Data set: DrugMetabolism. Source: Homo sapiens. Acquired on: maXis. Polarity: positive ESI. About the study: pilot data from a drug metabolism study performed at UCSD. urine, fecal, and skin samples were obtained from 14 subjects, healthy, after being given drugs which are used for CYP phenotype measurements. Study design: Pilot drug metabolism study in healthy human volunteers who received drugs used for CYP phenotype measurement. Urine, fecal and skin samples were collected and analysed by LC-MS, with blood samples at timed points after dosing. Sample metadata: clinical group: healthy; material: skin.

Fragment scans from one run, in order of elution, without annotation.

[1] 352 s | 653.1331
n Mass RelativeIntensity
1 81.026 7
2 87.039 5
3 99.077 9
4 108.082 18
5 115.072 6
6 117.087 13
7 137.102 18
8 157.121 5
9 166.127 10
10 175.132 15
11 186.122 10
12 195.147 8
13 195.803 4
14 196.137 3
15 215.151 14
16 224.168 3
17 233.173 5
18 244.169 4
19 273.192 3
20 279.198 3
21 291.215 4
22 302.206 3
23 331.229 3
24 337.105 100
25 338.110 14
26 339.112 4
27 389.251 5
28 429.285 3
29 447.290 4
30 505.332 8
31 621.414 3
32 649.459 6
33 650.384 3
34 650.459 5
35 651.476 6
36 651.554 3

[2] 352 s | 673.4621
n Mass RelativeIntensity
1 81.025 18
2 87.038 45
3 88.042 11
4 99.078 22
5 101.092 23
6 108.082 25
7 115.071 30
8 117.087 16
9 137.102 14
10 157.123 13
11 175.121 17
12 177.113 12
13 186.125 21
14 200.123 39
15 203.127 30
16 229.138 35
17 238.172 11
18 258.163 11
19 278.142 11
20 291.208 17
21 293.202 23
22 337.107 15
23 339.158 12
24 359.211 14
25 365.116 11
26 417.226 13
27 417.254 29
28 423.358 11
29 475.285 12
30 505.344 17
31 533.328 13
32 563.379 15
33 670.458 12
34 671.463 100
35 671.504 68
36 673.462 46

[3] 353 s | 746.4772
n Mass RelativeIntensity
1 93.028 2
2 117.088 7
3 133.079 3
4 157.098 3
5 175.132 3
6 195.137 5
7 205.118 2
8 221.138 7
9 243.159 2
10 260.238 4
11 287.180 3
12 309.140 3
13 337.108 5
14 429.365 6
15 479.352 3
16 629.432 3
17 736.476 3
18 742.483 3
19 742.538 2
20 743.408 3
21 743.468 3
22 743.534 7
23 744.000 11
24 744.505 17
25 744.840 8
26 746.480 100

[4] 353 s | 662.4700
n Mass RelativeIntensity
1 87.039 58
2 99.076 44
3 101.091 36
4 108.082 23
5 117.086 42
6 118.091 22
7 137.105 24
8 157.103 28
9 166.126 28
10 175.127 22
11 186.122 34
12 215.142 45
13 228.820 32
14 233.174 27
15 244.163 26
16 247.830 36
17 248.158 21
18 267.177 47
19 302.210 20
20 351.224 30
21 360.248 21
22 380.246 38
23 380.744 31
24 409.270 45
25 409.769 28
26 438.289 58
27 438.791 38
28 447.295 29
29 467.311 48
30 496.334 32
31 525.351 20
32 632.432 30
33 658.930 100
34 659.431 42
35 659.511 45
36 662.470 23

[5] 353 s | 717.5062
n Mass RelativeIntensity
1 81.024 23
2 87.036 13
3 99.075 19
4 101.091 24
5 115.070 22
6 117.087 71
7 133.082 21
8 157.100 24
9 157.120 29
10 175.128 80
11 177.117 21
12 185.108 15
13 186.123 100
14 206.140 14
15 215.143 75
16 233.173 29
17 235.159 21
18 244.165 82
19 273.187 47
20 302.204 31
21 312.264 22
22 314.208 13
23 331.213 22
24 331.731 16
25 371.242 22
26 389.248 23
27 447.293 68
28 504.322 15
29 505.337 46
30 563.378 21
31 564.375 15
32 661.438 17
33 679.469 42
34 714.543 19
35 715.525 89

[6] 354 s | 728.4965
n Mass RelativeIntensity
1 81.022 2
2 99.077 2
3 115.073 2
4 117.087 3
5 133.082 2
6 155.096 2
7 157.106 2
8 165.085 2
9 175.132 5
10 177.112 2
11 215.140 5
12 233.170 3
13 244.169 4
14 273.189 3
15 291.216 4
16 301.207 3
17 302.220 2
18 331.225 2
19 337.104 75
20 337.144 4
21 338.111 15
22 339.111 2
23 418.808 2
24 447.286 2
25 505.342 2
26 621.418 3
27 712.357 2
28 724.468 10
29 724.970 29
30 725.407 4
31 725.466 20
32 725.541 10
33 725.966 3
34 726.012 3
35 726.518 4
36 728.498 100

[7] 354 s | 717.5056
n Mass RelativeIntensity
1 81.026 19
2 99.076 28
3 101.093 15
4 115.069 14
5 117.087 79
6 157.100 30
7 175.132 64
8 186.123 100
9 187.128 14
10 206.143 14
11 214.136 13
12 215.145 48
13 233.173 39
14 244.163 74
15 273.189 55
16 302.211 32
17 302.713 14
18 313.203 20
19 331.213 37
20 360.249 15
21 389.250 48
22 390.258 19
23 445.284 14
24 447.291 31
25 448.297 14
26 505.335 34
27 506.340 25
28 563.376 62
29 564.382 15
30 621.417 38
31 622.425 18
32 677.452 16
33 679.455 46
34 714.469 15
35 714.548 15
36 715.498 83

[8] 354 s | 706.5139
n Mass RelativeIntensity
1 87.038 19
2 99.076 18
3 100.079 10
4 101.093 20
5 108.082 46
6 115.072 26
7 117.088 84
8 137.102 64
9 146.108 10
10 157.121 14
11 159.135 10
12 166.126 30
13 175.130 100
14 195.148 22
15 204.153 53
16 233.174 80
17 234.176 8
18 262.197 24
19 291.221 21
20 292.217 7
21 320.241 8
22 333.037 8
23 337.102 43
24 349.264 15
25 365.137 62
26 366.134 8
27 367.274 9
28 408.304 8
29 425.309 14
30 465.343 8
31 483.361 12
32 702.445 19
33 702.952 82
34 703.451 65
35 703.532 28
36 703.958 13

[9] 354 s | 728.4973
n Mass RelativeIntensity
1 101.090 2
2 117.087 4
3 124.076 1
4 175.131 2
5 177.114 1
6 186.113 2
7 215.169 1
8 233.170 1
9 244.167 3
10 264.180 2
11 273.187 2
12 302.200 2
13 313.194 1
14 337.105 39
15 338.107 5
16 389.259 2
17 407.299 1
18 414.270 1
19 447.292 1
20 448.292 1
21 505.337 1
22 507.345 1
23 679.456 3
24 724.464 6
25 724.539 1
26 724.964 17
27 725.033 2
28 725.470 9
29 725.549 3
30 725.970 5
31 726.019 4
32 726.467 2
33 726.523 3
34 726.824 2
35 726.963 1
36 728.497 100

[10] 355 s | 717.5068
n Mass RelativeIntensity
1 81.026 22
2 99.075 18
3 101.093 15
4 115.071 23
5 117.087 59
6 157.100 31
7 175.132 69
8 185.114 15
9 186.122 100
10 215.144 95
11 233.175 25
12 243.154 13
13 244.166 70
14 264.184 12
15 273.186 52
16 291.218 14
17 302.204 23
18 302.707 21
19 331.210 19
20 360.253 12
21 389.252 26
22 389.772 14
23 445.275 15
24 447.295 42
25 503.329 12
26 505.334 38
27 506.338 13
28 563.376 49
29 564.383 14
30 619.403 12
31 621.421 24
32 622.428 15
33 677.441 14
34 679.466 38
35 715.529 33
36 717.512 19

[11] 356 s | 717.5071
n Mass RelativeIntensity
1 81.025 20
2 87.039 19
3 99.074 20
4 101.092 23
5 115.072 28
6 117.087 61
7 157.102 39
8 157.118 31
9 175.132 74
10 185.114 19
11 186.121 100
12 206.137 21
13 214.135 17
14 215.144 68
15 233.175 51
16 244.165 69
17 255.155 14
18 273.188 67
19 302.206 37
20 302.707 22
21 313.198 14
22 331.227 21
23 371.242 12
24 387.236 15
25 389.253 52
26 429.279 13
27 447.293 47
28 505.333 51
29 563.373 30
30 564.377 13
31 619.403 14
32 621.418 35
33 622.431 18
34 679.461 28
35 680.462 14
36 715.524 21

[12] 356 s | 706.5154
n Mass RelativeIntensity
1 87.040 13
2 99.077 21
3 101.091 18
4 108.082 69
5 115.072 35
6 117.087 81
7 137.105 58
8 157.120 30
9 159.137 7
10 166.126 51
11 173.112 8
12 175.131 89
13 176.136 7
14 195.148 17
15 204.152 54
16 224.169 9
17 231.158 8
18 233.173 100
19 262.197 41
20 289.201 8
21 291.219 49
22 291.721 9
23 292.222 8
24 309.224 10
25 320.238 11
26 349.257 15
27 365.135 41
28 366.140 10
29 367.269 17
30 425.310 20
31 599.447 7
32 702.451 20
33 702.954 46
34 703.457 38
35 703.535 10
36 704.475 7

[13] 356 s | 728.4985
n Mass RelativeIntensity
1 99.074 1
2 101.093 1
3 115.069 1
4 117.059 1
5 117.089 2
6 137.105 1
7 157.105 1
8 175.133 1
9 177.123 1
10 186.120 2
11 206.136 1
12 215.140 1
13 233.176 1
14 244.165 1
15 273.182 1
16 302.207 1
17 309.227 1
18 331.226 1
19 337.109 1
20 389.250 2
21 416.351 1
22 447.311 1
23 505.330 1
24 506.319 1
25 563.382 1
26 679.459 1
27 724.477 2
28 724.967 8
29 725.471 3
30 725.542 1
31 725.968 1
32 726.019 3
33 726.518 3
34 728.497 100

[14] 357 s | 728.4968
n Mass RelativeIntensity
1 99.076 2
2 101.092 1
3 115.071 1
4 117.088 2
5 157.100 1
6 157.123 1
7 166.128 1
8 175.130 2
9 186.121 1
10 204.151 1
11 215.146 2
12 233.172 2
13 235.157 1
14 244.164 2
15 272.177 1
16 273.186 1
17 302.202 1
18 302.706 1
19 331.220 1
20 337.105 1
21 389.248 1
22 415.353 1
23 416.360 1
24 505.334 2
25 621.425 1
26 679.460 1
27 718.011 1
28 724.472 2
29 724.968 6
30 725.398 1
31 725.470 4
32 725.541 2
33 726.019 3
34 726.527 4
35 728.497 100

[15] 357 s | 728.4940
n Mass RelativeIntensity
1 81.027 1
2 99.074 1
3 108.080 1
4 115.074 1
5 117.087 3
6 137.103 1
7 157.098 1
8 166.125 3
9 175.131 2
10 195.150 1
11 215.144 4
12 233.168 2
13 244.164 2
14 273.188 2
15 302.209 1
16 331.221 1
17 337.109 1
18 389.251 1
19 447.296 1
20 505.328 1
21 563.375 1
22 563.414 1
23 621.425 1
24 679.460 1
25 680.472 1
26 717.548 1
27 724.546 1
28 724.591 1
29 724.966 4
30 725.511 3
31 725.556 2
32 726.015 4
33 726.170 1
34 726.470 1
35 726.519 4
36 728.497 100

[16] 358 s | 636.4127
n Mass RelativeIntensity
1 85.059 4
2 85.099 3
3 121.060 5
4 152.118 3
5 163.073 3
6 163.147 3
7 177.111 5
8 190.945 3
9 207.121 3
10 215.147 3
11 219.208 5
12 229.100 3
13 237.226 4
14 254.144 4
15 265.171 3
16 275.200 3
17 307.081 3
18 350.343 4
19 375.241 3
20 383.234 3
21 393.346 8
22 397.388 4
23 423.363 4
24 432.490 3
25 449.273 3
26 613.883 4
27 616.937 3
28 619.512 3
29 632.932 6
30 633.269 4
31 633.436 26
32 633.954 7
33 634.449 9
34 634.513 4
35 636.413 100

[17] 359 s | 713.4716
n Mass RelativeIntensity
1 81.024 11
2 87.038 5
3 95.082 4
4 101.088 5
5 115.072 14
6 117.087 15
7 157.101 5
8 157.116 10
9 175.132 13
10 185.112 4
11 186.123 20
12 214.138 15
13 215.145 14
14 233.173 11
15 235.159 4
16 243.159 4
17 244.164 12
18 273.184 11
19 302.201 7
20 329.201 4
21 331.210 5
22 371.244 4
23 387.235 9
24 389.255 6
25 445.280 5
26 447.292 13
27 503.313 5
28 505.342 9
29 561.353 5
30 564.381 4
31 621.419 9
32 710.496 4
33 710.984 6
34 711.492 12
35 711.526 17
36 713.473 100

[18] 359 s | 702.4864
n Mass RelativeIntensity
1 87.038 100
2 99.079 36
3 108.080 55
4 115.071 50
5 117.087 46
6 137.103 63
7 157.118 25
8 166.119 26
9 174.129 12
10 175.134 76
11 187.150 14
12 200.117 41
13 203.128 16
14 204.154 29
15 229.141 36
16 233.174 40
17 258.164 38
18 262.142 13
19 287.180 25
20 291.216 16
21 319.212 23
22 325.223 12
23 337.115 20
24 359.203 14
25 365.136 38
26 367.267 13
27 415.231 13
28 417.247 25
29 447.286 12
30 465.341 13
31 483.358 16
32 533.323 21
33 699.414 17
34 699.488 47
35 699.982 26
36 700.488 31

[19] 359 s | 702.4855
n Mass RelativeIntensity
1 81.025 26
2 87.038 90
3 99.075 20
4 108.081 21
5 117.087 78
6 175.131 78
7 200.120 100
8 203.127 65
9 204.153 21
10 229.140 55
11 231.162 22
12 233.178 69
13 235.159 22
14 258.167 46
15 261.167 42
16 262.191 30
17 287.182 20
18 291.215 55
19 316.199 30
20 319.214 28
21 337.103 34
22 347.240 28
23 359.218 18
24 365.135 91
25 407.299 19
26 417.243 28
27 475.294 20
28 563.359 24
29 647.382 17
30 677.439 20
31 679.448 18
32 699.433 37
33 699.489 49
34 699.558 33
35 699.978 23
36 700.503 52

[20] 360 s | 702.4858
n Mass RelativeIntensity
1 81.026 63
2 87.038 61
3 99.073 46
4 101.090 31
5 117.085 34
6 157.130 23
7 158.118 19
8 175.132 34
9 200.120 100
10 203.135 26
11 215.156 22
12 229.140 59
13 235.158 27
14 243.154 22
15 258.160 50
16 261.172 41
17 265.265 18
18 287.178 35
19 320.239 21
20 341.189 31
21 351.259 22
22 365.139 41
23 403.253 19
24 417.242 21
25 418.249 19
26 475.284 23
27 503.316 20
28 531.311 20
29 533.328 25
30 541.388 19
31 591.369 22
32 649.406 31
33 699.488 46
34 699.537 93
35 700.538 55
36 700.581 34

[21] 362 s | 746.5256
n Mass RelativeIntensity
1 81.026 38
2 99.076 32
3 101.090 21
4 115.070 29
5 117.088 56
6 157.101 31
7 157.116 35
8 175.132 75
9 186.123 100
10 214.135 12
11 215.143 83
12 233.173 39
13 235.158 22
14 244.165 79
15 273.184 87
16 302.207 52
17 331.226 46
18 360.753 13
19 389.250 21
20 447.293 45
21 448.301 12
22 503.313 15
23 505.336 42
24 506.332 15
25 563.377 40
26 603.400 13
27 621.427 22
28 677.442 13
29 679.450 22
30 737.491 32
31 738.507 12
32 743.530 38
33 743.566 31
34 744.521 18
35 744.573 26
36 744.843 70

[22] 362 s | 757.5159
n Mass RelativeIntensity
1 108.085 2
2 117.086 2
3 147.114 1
4 175.134 2
5 177.121 1
6 186.121 2
7 233.172 1
8 244.166 1
9 291.217 2
10 292.186 1
11 302.207 1
12 331.209 1
13 337.107 2
14 368.228 1
15 371.235 1
16 407.184 1
17 443.312 1
18 445.230 3
19 447.273 1
20 457.325 1
21 576.504 1
22 594.509 1
23 619.397 1
24 621.421 1
25 737.488 2
26 746.804 1
27 753.571 1
28 753.961 1
29 754.003 2
30 754.432 2
31 754.494 2
32 754.565 3
33 755.039 3
34 755.570 6
35 755.680 1
36 757.520 100

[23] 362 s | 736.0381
n Mass RelativeIntensity
1 87.039 11
2 99.077 14
3 101.090 23
4 108.081 36
5 115.071 21
6 117.086 64
7 137.106 41
8 157.120 30
9 166.126 40
10 173.111 11
11 175.131 100
12 176.136 12
13 195.145 12
14 204.152 51
15 224.171 11
16 228.821 12
17 231.165 11
18 233.174 77
19 244.170 9
20 251.188 9
21 262.196 36
22 267.182 8
23 291.217 47
24 291.721 10
25 302.214 9
26 309.208 9
27 337.102 14
28 349.253 14
29 351.240 10
30 409.266 9
31 438.286 13
32 467.307 9
33 554.380 9
34 733.485 15
35 733.547 17
36 734.487 13

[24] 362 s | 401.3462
n Mass RelativeIntensity
1 83.016 3
2 117.958 4
3 121.099 3
4 123.113 3
5 125.057 4
6 135.114 8
7 155.030 3
8 163.072 9
9 177.166 4
10 178.162 5
11 191.175 6
12 193.189 3
13 233.228 3
14 246.136 3
15 247.167 4
16 259.897 3
17 264.248 3
18 270.192 4
19 275.272 34
20 276.279 14
21 279.058 3
22 292.265 3
23 296.979 3
24 301.266 3
25 316.979 4
26 317.091 3
27 340.989 3
28 357.992 3
29 359.906 5
30 359.993 3
31 362.950 3
32 369.246 4
33 398.892 3
34 399.303 27
35 399.361 3
36 401.341 100

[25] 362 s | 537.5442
n Mass RelativeIntensity
1 81.061 2
2 108.080 2
3 121.059 2
4 135.116 3
5 139.001 2
6 188.115 3
7 191.136 3
8 224.171 3
9 235.129 2
10 255.256 2
11 260.234 2
12 281.294 29
13 282.235 3
14 282.279 100
15 283.282 15
16 284.281 6
17 299.305 67
18 300.310 14
19 310.308 2
20 310.336 2
21 363.167 2
22 371.193 2
23 384.998 2
24 461.009 2
25 471.805 3
26 487.816 2
27 491.422 2
28 517.462 2
29 519.531 3
30 520.513 2
31 521.419 2
32 534.391 7
33 534.471 2
34 535.324 3
35 535.402 21
36 535.517 2

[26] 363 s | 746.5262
n Mass RelativeIntensity
1 81.025 14
2 99.076 26
3 101.092 24
4 115.073 29
5 117.087 74
6 157.101 24
7 157.118 25
8 175.131 57
9 185.113 21
10 186.122 98
11 215.144 88
12 233.171 33
13 243.157 12
14 244.165 100
15 273.185 74
16 291.215 17
17 302.206 60
18 302.709 22
19 331.231 23
20 331.730 17
21 360.250 21
22 389.255 40
23 418.288 12
24 447.291 48
25 503.323 16
26 505.339 29
27 545.370 12
28 563.374 32
29 621.420 26
30 622.424 22
31 679.456 26
32 737.501 26
33 743.514 23
34 744.538 13
35 744.839 51
36 746.515 14

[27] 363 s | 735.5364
n Mass RelativeIntensity
1 87.040 13
2 99.077 21
3 108.081 46
4 115.073 55
5 116.075 8
6 117.087 92
7 118.091 7
8 137.103 57
9 157.120 27
10 159.136 17
11 166.125 26
12 173.118 9
13 175.131 100
14 177.127 7
15 195.146 23
16 204.152 54
17 224.169 7
18 233.174 79
19 234.180 15
20 251.184 10
21 262.195 29
22 262.704 16
23 267.170 7
24 271.191 8
25 289.199 7
26 291.218 33
27 309.228 11
28 320.237 8
29 337.104 7
30 380.248 7
31 407.307 10
32 425.316 13
33 483.353 13
34 599.444 11
35 733.489 7
36 733.530 12

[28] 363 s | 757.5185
n Mass RelativeIntensity
1 87.037 1
2 101.089 1
3 117.084 2
4 157.101 1
5 175.132 1
6 186.121 2
7 215.144 1
8 233.173 1
9 244.168 1
10 273.186 1
11 331.222 1
12 337.109 1
13 390.243 1
14 445.233 2
15 447.288 1
16 447.344 1
17 448.302 1
18 505.333 1
19 563.368 1
20 589.450 1
21 591.454 1
22 737.498 1
23 746.505 1
24 753.492 1
25 753.992 1
26 754.027 1
27 754.502 1
28 754.536 1
29 755.042 4
30 755.552 5
31 757.518 100

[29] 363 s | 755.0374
n Mass RelativeIntensity
1 101.091 15
2 117.089 22
3 154.128 17
4 157.099 19
5 175.135 19
6 177.087 16
7 186.123 41
8 233.177 17
9 273.190 30
10 302.206 27
11 331.230 23
12 337.102 42
13 347.243 14
14 389.272 18
15 418.317 16
16 425.350 17
17 441.345 17
18 447.297 24
19 461.296 15
20 505.340 22
21 563.379 46
22 621.424 25
23 739.506 13
24 751.466 16
25 751.515 33
26 751.564 42
27 752.520 22
28 752.989 15
29 753.479 27
30 755.039 100

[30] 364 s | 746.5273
n Mass RelativeIntensity
1 81.026 25
2 99.076 35
3 101.091 17
4 115.072 41
5 117.088 53
6 157.102 36
7 157.119 28
8 159.136 11
9 175.132 46
10 185.114 25
11 186.122 87
12 214.135 20
13 215.145 100
14 233.176 30
15 235.158 19
16 243.154 12
17 244.167 79
18 245.170 11
19 273.187 57
20 291.219 14
21 302.210 44
22 302.709 16
23 331.224 24
24 360.252 18
25 389.249 37
26 445.277 13
27 447.293 24
28 505.341 27
29 563.378 27
30 619.403 11
31 621.419 29
32 622.428 13
33 677.445 12
34 679.462 25
35 737.499 18
36 744.852 22

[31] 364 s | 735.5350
n Mass RelativeIntensity
1 87.038 22
2 99.075 36
3 101.091 22
4 108.081 47
5 115.071 23
6 117.087 74
7 118.092 6
8 137.104 61
9 157.121 27
10 166.126 63
11 173.113 6
12 175.131 100
13 176.135 13
14 195.144 10
15 204.153 43
16 215.162 8
17 224.168 8
18 233.175 97
19 234.176 8
20 262.197 34
21 267.176 6
22 291.215 35
23 291.718 12
24 309.231 9
25 320.237 11
26 347.248 7
27 349.260 13
28 367.265 10
29 407.294 7
30 409.264 8
31 425.309 12
32 465.350 7
33 541.397 11
34 599.438 10
35 600.441 7
36 657.484 7

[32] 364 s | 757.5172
n Mass RelativeIntensity
1 101.091 1
2 117.087 2
3 157.121 1
4 175.125 1
5 186.120 1
6 215.148 1
7 233.177 2
8 244.162 1
9 302.208 1
10 331.220 1
11 360.247 1
12 389.245 1
13 445.228 1
14 505.329 1
15 620.401 1
16 621.416 1
17 679.467 1
18 735.491 1
19 753.552 1
20 754.027 1
21 754.482 1
22 754.559 1
23 755.039 3
24 755.533 5
25 757.518 100

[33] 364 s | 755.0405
n Mass RelativeIntensity
1 115.069 22
2 117.086 55
3 157.101 37
4 175.134 49
5 177.118 24
6 186.122 92
7 215.151 36
8 233.174 30
9 244.163 55
10 273.189 76
11 291.185 27
12 292.223 34
13 302.207 32
14 337.106 43
15 354.266 30
16 425.334 22
17 445.236 35
18 447.298 53
19 503.327 23
20 505.335 25
21 563.377 48
22 620.401 26
23 621.410 35
24 679.458 49
25 680.461 32
26 737.520 23
27 751.498 45
28 751.575 22
29 753.478 60
30 755.034 100

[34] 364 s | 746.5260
n Mass RelativeIntensity
1 81.026 13
2 99.078 22
3 101.093 19
4 115.070 20
5 117.087 44
6 157.101 33
7 157.119 24
8 175.131 45
9 185.115 19
10 186.122 100
11 206.139 11
12 214.135 15
13 215.144 64
14 233.173 24
15 244.165 50
16 264.181 10
17 273.186 57
18 291.218 15
19 302.208 30
20 302.709 19
21 331.228 21
22 331.730 15
23 389.250 33
24 445.276 10
25 447.293 27
26 505.338 28
27 563.377 18
28 564.380 11
29 621.422 20
30 677.440 11
31 679.460 17
32 737.499 14
33 742.494 11
34 743.001 17
35 743.498 17
36 744.838 24

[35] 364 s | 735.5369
n Mass RelativeIntensity
1 87.039 20
2 99.076 23
3 101.090 9
4 108.082 76
5 115.071 36
6 117.087 90
7 137.104 59
8 146.108 6
9 157.120 26
10 158.123 8
11 159.138 7
12 166.126 40
13 175.131 76
14 176.136 6
15 195.147 15
16 204.153 43
17 215.166 10
18 224.169 6
19 233.175 100
20 234.181 12
21 251.187 8
22 253.186 10
23 262.196 45
24 289.197 6
25 291.215 47
26 309.228 11
27 320.236 8
28 320.742 8
29 349.258 11
30 367.269 11
31 368.272 6
32 407.306 7
33 425.309 14
34 483.349 17
35 599.427 6
36 715.526 6

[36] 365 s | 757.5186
n Mass RelativeIntensity
1 99.076 1
2 101.093 1
3 115.072 1
4 117.088 1
5 157.099 1
6 157.120 1
7 175.132 1
8 186.123 1
9 215.143 1
10 233.177 1
11 242.189 1
12 244.163 2
13 273.182 1
14 291.195 1
15 302.211 1
16 331.223 1
17 331.726 1
18 387.236 1
19 389.256 1
20 425.290 1
21 445.276 1
22 447.288 1
23 505.331 1
24 563.372 2
25 621.411 1
26 679.461 1
27 680.468 1
28 746.527 1
29 747.061 1
30 753.557 1
31 754.068 1
32 754.476 1
33 754.523 1
34 755.040 3
35 755.547 6
36 757.517 100

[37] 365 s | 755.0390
n Mass RelativeIntensity
1 117.091 29
2 159.133 20
3 175.134 50
4 186.124 69
5 215.147 32
6 223.134 26
7 233.173 29
8 235.157 23
9 243.153 23
10 244.167 50
11 245.152 21
12 273.184 42
13 331.229 25
14 337.109 66
15 338.204 20
16 389.253 38
17 505.343 39
18 561.366 24
19 563.375 28
20 621.421 53
21 661.497 22
22 679.464 21
23 737.505 21
24 746.518 21
25 747.038 33
26 750.235 27
27 751.510 50
28 752.486 39
29 753.488 53
30 755.047 100

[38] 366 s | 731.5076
n Mass RelativeIntensity
1 87.038 26
2 99.077 17
3 101.092 25
4 108.082 53
5 115.072 45
6 117.087 100
7 137.104 89
8 157.120 56
9 166.126 57
10 173.116 22
11 175.131 92
12 176.132 12
13 186.118 11
14 195.147 19
15 195.802 11
16 200.119 23
17 204.156 39
18 215.146 18
19 215.163 22
20 224.171 14
21 229.141 28
22 231.157 14
23 233.174 74
24 251.182 11
25 258.164 15
26 262.194 24
27 287.182 13
28 291.217 41
29 309.223 11
30 367.265 12
31 426.313 11
32 505.336 15
33 563.377 13
34 727.562 11
35 728.563 11
36 729.503 18

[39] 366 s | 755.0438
n Mass RelativeIntensity
1 137.105 21
2 157.100 45
3 175.131 26
4 186.124 31
5 215.145 41
6 233.172 23
7 244.169 30
8 273.185 78
9 302.205 29
10 302.705 22
11 331.229 45
12 337.102 20
13 360.243 20
14 389.261 45
15 411.363 26
16 429.380 33
17 445.238 23
18 505.350 29
19 563.356 36
20 563.393 22
21 621.421 33
22 679.466 30
23 721.236 24
24 737.518 22
25 738.521 23
26 744.047 25
27 747.035 33
28 751.517 34
29 751.563 38
30 752.558 29
31 753.477 51
32 753.538 67
33 755.037 100

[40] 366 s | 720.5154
n Mass RelativeIntensity
1 87.039 44
2 99.079 21
3 101.092 10
4 108.082 49
5 117.087 100
6 118.093 18
7 137.105 44
8 157.121 21
9 159.133 8
10 166.126 15
11 173.118 11
12 175.130 86
13 195.145 41
14 203.132 16
15 204.154 12
16 231.150 15
17 233.175 70
18 234.174 11
19 262.193 35
20 267.152 10
21 291.215 36
22 320.741 8
23 349.258 26
24 419.271 8
25 429.367 12
26 465.337 15
27 483.359 10
28 541.388 13
29 599.422 8
30 630.367 10
31 716.584 12
32 717.493 14
33 717.552 23
34 718.497 14
35 718.558 28
36 718.977 8
